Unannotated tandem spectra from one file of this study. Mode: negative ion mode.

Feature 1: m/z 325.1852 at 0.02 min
strong (>30%): 325.1847
weak (<5%): 87.8613 142.8985 236.2794 238.8194

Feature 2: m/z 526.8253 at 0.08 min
strong (>30%): 312.8602 330.8711
medium (5-30%): 294.8488
weak (<5%): 276.8387

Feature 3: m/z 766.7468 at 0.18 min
strong (>30%): 436.7893 454.8037 472.8133
medium (5-30%): 56.9840 79.0080 101.8728 161.1897 267.7475 308.7121 734.1219

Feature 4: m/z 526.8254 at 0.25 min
strong (>30%): 312.8600 330.8706
medium (5-30%): 294.8503
weak (<5%): 159.1913 386.9470 416.0048

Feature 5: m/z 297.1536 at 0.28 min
strong (>30%): 176.9362 297.1531
medium (5-30%): 78.9588
weak (<5%): 136.8868 200.9652

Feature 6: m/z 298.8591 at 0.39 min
strong (>30%): 89.4859 91.3171 95.7979 96.4538 118.4709 159.6536 159.8685 171.1787 259.4520

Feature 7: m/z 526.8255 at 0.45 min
strong (>30%): 312.8604 330.8703
medium (5-30%): 294.8495
weak (<5%): 134.9053 307.8651

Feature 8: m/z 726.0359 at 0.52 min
strong (>30%): 401.9982 628.0589
medium (5-30%): 78.9588 198.9185 240.9285 282.0383 300.0486 312.9498 424.9786 444.0086 495.0159 585.0475 606.0754
weak (<5%): 384.9856

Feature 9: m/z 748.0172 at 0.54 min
strong (>30%): 78.9585 262.9111 401.9951 628.0578 650.0271
medium (5-30%): 540.9061 557.9654

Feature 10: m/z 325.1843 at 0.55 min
strong (>30%): 325.1845
weak (<5%): 80.9653 87.0088 88.0049 143.0454 168.0286 183.0125 225.0188 245.0434

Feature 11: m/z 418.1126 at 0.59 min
strong (>30%): 304.0529 350.0406
medium (5-30%): 92.9279 94.9251 128.0354 160.0074 181.9894 199.0164 214.0491 316.0520 351.0428
weak (<5%): 102.9571 112.9859 372.0207

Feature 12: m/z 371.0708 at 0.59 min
strong (>30%): 92.9280 168.0279 234.8687 236.0153
medium (5-30%): 102.9569 235.0314 304.0038
weak (<5%): 167.0444 218.1024

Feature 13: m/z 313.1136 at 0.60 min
strong (>30%): 92.9280 102.9570 176.9104 244.8976
medium (5-30%): 145.0621 186.9394 210.0397 246.0985
weak (<5%): 245.0427

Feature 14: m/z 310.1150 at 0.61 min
strong (>30%): 104.9539 168.0278 225.9863 252.0852
medium (5-30%): 78.9589 105.9574 106.9584 112.9857 242.0786 291.9593
weak (<5%): 57.8916 69.0001 95.0881 110.0914

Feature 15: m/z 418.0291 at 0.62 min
strong (>30%): 304.0531 350.0407
medium (5-30%): 112.9857 128.0353 160.0074 181.9895 199.0161 214.0488 316.0527 372.0233
weak (<5%): 351.0427

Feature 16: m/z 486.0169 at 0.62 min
strong (>30%): 112.9859 350.0410
medium (5-30%): 266.8797 304.0524 316.0527 334.8674 372.0235 418.0294
weak (<5%): 92.9283 102.9569 128.0356 181.9902 340.9386

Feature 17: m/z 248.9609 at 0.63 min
strong (>30%): 112.9858

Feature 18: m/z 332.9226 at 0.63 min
strong (>30%): 112.9858
weak (<5%): 180.9738

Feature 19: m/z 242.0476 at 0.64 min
strong (>30%): 174.0596
medium (5-30%): 100.9680 168.0280 242.0471
weak (<5%): 78.9587 89.0244 132.0862 168.0434 174.1083

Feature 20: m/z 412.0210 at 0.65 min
strong (>30%): 244.8976 328.0598 366.0136
medium (5-30%): 159.8859 160.0081 176.9104 181.0603 181.9886 193.8932 211.8505 260.8925 310.8691 320.0264

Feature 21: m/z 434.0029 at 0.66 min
strong (>30%): 350.0398
medium (5-30%): 118.1430 160.0065 181.9895 184.9105 214.0474 304.0526 316.0540 335.0815 366.0150 398.8400

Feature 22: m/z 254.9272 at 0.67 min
strong (>30%): 186.9392
medium (5-30%): 78.9588 102.9569 112.9859

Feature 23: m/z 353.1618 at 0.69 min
strong (>30%): 353.1617
medium (5-30%): 96.9696 112.9854 193.0293 198.9185 217.0874 309.3041
weak (<5%): 66.0031 78.9587 90.9585

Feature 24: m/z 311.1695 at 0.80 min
strong (>30%): 311.1689
weak (<5%): 64.0140 102.0447 118.8577 142.9352 152.1293 166.0821

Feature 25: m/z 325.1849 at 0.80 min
strong (>30%): 325.1847
weak (<5%): 68.0660 142.0566 209.2091 260.7276

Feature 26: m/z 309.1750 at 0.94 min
strong (>30%): 309.1747
medium (5-30%): 96.9601
weak (<5%): 110.8762 116.0346 261.9421

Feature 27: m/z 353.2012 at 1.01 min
strong (>30%): 353.2007
medium (5-30%): 96.9600 96.9694 198.9183
weak (<5%): 53.0546 67.0420 78.9586 88.8871 108.8557 122.9763 147.9788 216.9280 316.8393

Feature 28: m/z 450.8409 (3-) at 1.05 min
strong (>30%): 198.9178 216.9288 316.8408 334.8508 353.1997
medium (5-30%): 96.9696 352.8618 396.7966 541.6172 957.5621 1230.6101 1310.9985
weak (<5%): 258.3647 570.8203

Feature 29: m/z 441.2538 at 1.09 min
strong (>30%): 441.2536
medium (5-30%): 96.9604
weak (<5%): 60.8911 91.3169

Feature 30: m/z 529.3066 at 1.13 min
strong (>30%): 529.3060
weak (<5%): 96.9601 114.8452 125.8976 145.0636 196.1463 203.0048 236.9442 244.8075 388.3739 441.8528

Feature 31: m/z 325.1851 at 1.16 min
strong (>30%): 325.1846
weak (<5%): 183.0122

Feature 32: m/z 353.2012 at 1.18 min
strong (>30%): 353.2007
medium (5-30%): 96.9696 198.9184 216.9286 316.8391
weak (<5%): 78.9587 92.9071 96.9598 230.2510 246.1423

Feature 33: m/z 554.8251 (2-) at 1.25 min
strong (>30%): 216.9280 300.8662 318.8754 402.8148 420.8247 438.8382
medium (5-30%): 85.3508 96.9695 198.9180 336.8857 456.8441 527.7524 531.2778 578.0447

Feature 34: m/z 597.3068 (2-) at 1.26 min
strong (>30%): 152.9961 281.2487 597.3050
medium (5-30%): 91.3240 96.9697 223.0022 241.0125 315.0485 585.6703
weak (<5%): 86.7067 176.9350 214.8881

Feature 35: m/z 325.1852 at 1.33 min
strong (>30%): 325.1846
weak (<5%): 91.3178 147.4452 188.3429

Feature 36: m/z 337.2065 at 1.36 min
strong (>30%): 337.2058
medium (5-30%): 78.9588 96.9601 96.9695 198.9180 216.9287 300.8672
weak (<5%): 108.0730 128.0351 158.8620 180.9081 225.2368 282.8550 288.0510

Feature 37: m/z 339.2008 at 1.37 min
strong (>30%): 339.2003
weak (<5%): 83.1133 91.9854 106.8584 327.2164

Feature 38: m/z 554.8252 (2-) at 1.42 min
strong (>30%): 216.9284 318.8769 402.8149 420.8252 438.8368
medium (5-30%): 94.4000 198.9181 222.4284 300.8662 311.3495 336.8881 340.8573 456.8464 727.9512

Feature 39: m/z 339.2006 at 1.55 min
strong (>30%): 339.2003
weak (<5%): 68.0383 71.0040 105.0835 157.0975 182.0029 195.9900 240.0272

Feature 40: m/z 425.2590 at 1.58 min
strong (>30%): 425.2584
medium (5-30%): 96.9604
weak (<5%): 80.1034 98.8650 104.8798 136.1613 145.0009 304.0675 329.8321 409.8471

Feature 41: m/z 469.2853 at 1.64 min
strong (>30%): 469.2844
medium (5-30%): 96.9601
weak (<5%): 51.9586 52.0824 53.9122 56.0370 62.8977 66.0778 83.9919 88.9392 113.9435 205.2249 226.0437 451.9165

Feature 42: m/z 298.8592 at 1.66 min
strong (>30%): 50.1043 53.9579 91.3234 99.0825 102.0596 110.7340 138.3779 174.5862 254.3259

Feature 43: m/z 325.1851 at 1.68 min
strong (>30%): 325.1846
weak (<5%): 56.9539 64.9702 104.1063 138.8380 183.0143 223.9885 287.2225

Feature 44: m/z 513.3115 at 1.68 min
strong (>30%): 513.3110
medium (5-30%): 316.8687
weak (<5%): 92.0443 96.9600 102.0857 144.8404 298.8593

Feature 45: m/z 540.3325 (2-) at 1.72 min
strong (>30%): 255.2331 480.3104
weak (<5%): 91.3166 224.0695

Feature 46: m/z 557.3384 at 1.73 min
strong (>30%): 557.3384
weak (<5%): 96.9600 136.9016 360.8326

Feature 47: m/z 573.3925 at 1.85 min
strong (>30%): 288.2928 513.3712
weak (<5%): 224.0672 269.2750

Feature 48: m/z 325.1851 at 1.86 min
strong (>30%): 325.1847
weak (<5%): 64.0430 225.7722 296.0223

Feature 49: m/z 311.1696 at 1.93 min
strong (>30%): 311.1690
weak (<5%): 183.0122

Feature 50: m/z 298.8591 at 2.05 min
strong (>30%): 51.7139 58.2517 73.3012

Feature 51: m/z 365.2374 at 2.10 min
strong (>30%): 365.2371
weak (<5%): 72.8995 96.9599 103.1290 210.0067 213.0239 305.0414

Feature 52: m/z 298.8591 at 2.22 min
strong (>30%): 180.8268 183.9740

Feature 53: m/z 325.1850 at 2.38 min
strong (>30%): 325.1846
weak (<5%): 61.9875 63.0117 74.0052 183.0116 276.2313 306.8175

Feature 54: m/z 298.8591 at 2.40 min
strong (>30%): 89.8922 262.3013

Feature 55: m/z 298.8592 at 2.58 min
strong (>30%): 78.9586 122.0692 236.8600 280.8068

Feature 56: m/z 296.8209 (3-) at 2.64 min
strong (>30%): 278.8099
medium (5-30%): 78.9587 176.9362 216.8546 279.8109 296.8208

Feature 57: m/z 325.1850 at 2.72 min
strong (>30%): 325.1846
weak (<5%): 97.1220 109.1287 130.0324 161.8424 182.1490 183.0132 193.2085 306.8200

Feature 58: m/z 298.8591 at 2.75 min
strong (>30%): 280.8095
medium (5-30%): 78.9588 139.9191 223.8659

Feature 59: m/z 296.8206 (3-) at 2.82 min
strong (>30%): 278.8098
medium (5-30%): 78.9587 176.9361 216.8539 296.8203
weak (<5%): 178.8842 196.8954 279.8090

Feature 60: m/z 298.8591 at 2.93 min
strong (>30%): 280.8094
medium (5-30%): 72.0415 76.0059 78.9589 105.1337 196.8954 218.8218 226.9593 268.0592

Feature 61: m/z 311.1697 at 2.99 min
strong (>30%): 311.1690
weak (<5%): 67.1572 79.1824 91.3246 104.2749 183.0124

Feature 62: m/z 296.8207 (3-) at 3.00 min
strong (>30%): 278.8098
medium (5-30%): 78.9586 176.9362 216.8546 296.8209
weak (<5%): 196.8945 279.8097

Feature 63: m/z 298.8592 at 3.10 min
strong (>30%): 280.8096
medium (5-30%): 56.0512 78.9588 141.0729 231.0099 234.2362

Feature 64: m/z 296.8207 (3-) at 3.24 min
strong (>30%): 176.9362 278.8098
medium (5-30%): 78.9586 296.8204

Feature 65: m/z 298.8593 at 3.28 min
strong (>30%): 280.8085
medium (5-30%): 78.9584 86.8975 110.9178

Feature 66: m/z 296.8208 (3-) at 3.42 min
strong (>30%): 176.9362 278.8098
medium (5-30%): 78.9587 216.8541 279.8102 296.8206
weak (<5%): 158.9254 196.8955

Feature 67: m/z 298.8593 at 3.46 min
strong (>30%): 280.8077
medium (5-30%): 51.1265 52.7152 60.1654 66.5260 69.4559 84.6559 89.6161

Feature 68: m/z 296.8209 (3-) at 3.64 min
strong (>30%): 176.9362 278.8098
medium (5-30%): 78.9588 216.8536 296.8207
weak (<5%): 158.9257 279.8098

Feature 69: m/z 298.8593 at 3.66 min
strong (>30%): 280.8097
medium (5-30%): 67.8991 199.0017

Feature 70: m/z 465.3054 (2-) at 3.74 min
strong (>30%): 465.3047
medium (5-30%): 96.9601 837.3469
weak (<5%): 64.9227 65.3381 116.9255 138.3187 205.8434 229.4517 559.3530 576.9761 737.8894

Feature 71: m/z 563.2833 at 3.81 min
strong (>30%): 465.3048
medium (5-30%): 96.9602 466.3084

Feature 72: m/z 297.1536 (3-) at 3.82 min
strong (>30%): 176.9360 278.8095 297.1534
medium (5-30%): 78.9585 279.8103
weak (<5%): 158.9258 196.8956

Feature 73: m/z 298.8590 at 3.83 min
strong (>30%): 90.0434 280.8082
medium (5-30%): 59.0617 166.1472

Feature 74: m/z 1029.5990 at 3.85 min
strong (>30%): 465.3050

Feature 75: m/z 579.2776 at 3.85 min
strong (>30%): 481.3000
medium (5-30%): 96.9601 482.3045

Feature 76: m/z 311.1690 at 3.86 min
strong (>30%): 311.1691
weak (<5%): 183.0119 250.7478 282.8637

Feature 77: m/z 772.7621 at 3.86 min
strong (>30%): 442.8076
medium (5-30%): 96.9698 424.7972 632.9893

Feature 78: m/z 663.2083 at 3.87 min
strong (>30%): 196.8952
medium (5-30%): 178.8847

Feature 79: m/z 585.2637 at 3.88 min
strong (>30%): 465.3047
medium (5-30%): 96.9601 466.3094
weak (<5%): 96.9691 293.9910 320.7261 515.6144 517.7087

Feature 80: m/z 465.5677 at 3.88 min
strong (>30%): 96.9601

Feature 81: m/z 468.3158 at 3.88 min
strong (>30%): 96.9600 98.9559
medium (5-30%): 98.9643 334.8029 352.8156
weak (<5%): 97.9596 196.8575 272.8491 321.0421 366.7205

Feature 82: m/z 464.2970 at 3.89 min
strong (>30%): 96.9602

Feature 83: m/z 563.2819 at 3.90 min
strong (>30%): 466.3081
medium (5-30%): 96.9601 465.3051 467.3058

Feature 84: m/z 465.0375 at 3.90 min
strong (>30%): 96.9602

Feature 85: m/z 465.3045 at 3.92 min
strong (>30%): 96.9601 465.3048

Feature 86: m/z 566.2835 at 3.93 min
strong (>30%): 468.3069
medium (5-30%): 96.9602 98.9559 466.3085 467.3096
weak (<5%): 469.3066

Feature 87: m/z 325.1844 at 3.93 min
strong (>30%): 325.1846
weak (<5%): 67.7158 85.1996 144.3511 183.3395 201.2520

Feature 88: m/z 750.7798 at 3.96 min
strong (>30%): 96.9699 420.8238 456.8470
medium (5-30%): 64.9662 78.9584 94.1053 164.0120 194.9467 261.1479 268.7276 402.8131 438.8335 447.2975 575.0508

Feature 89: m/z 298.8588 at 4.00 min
strong (>30%): 79.9157 93.1175 198.0755 280.1445 280.8116

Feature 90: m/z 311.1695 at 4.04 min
strong (>30%): 311.1693
weak (<5%): 63.0680 145.9478 216.0096

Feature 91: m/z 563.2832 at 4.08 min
strong (>30%): 465.3048
medium (5-30%): 96.9601 466.3083

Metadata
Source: Homo sapiens
Instrument: Thermo Q Exactive Orbitrap
Preparation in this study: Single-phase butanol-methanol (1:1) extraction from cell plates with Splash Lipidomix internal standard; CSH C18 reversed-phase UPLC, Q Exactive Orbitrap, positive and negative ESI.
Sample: method: negative polarity, reversed-phase C18; extract: butanol-methanol (1:1); strain: LNCaP AI; material: LNCaP AI cells; chromatography: Reversed phase; Acquity CSH C18 (100 x 2.1mm, 1.7um)
Data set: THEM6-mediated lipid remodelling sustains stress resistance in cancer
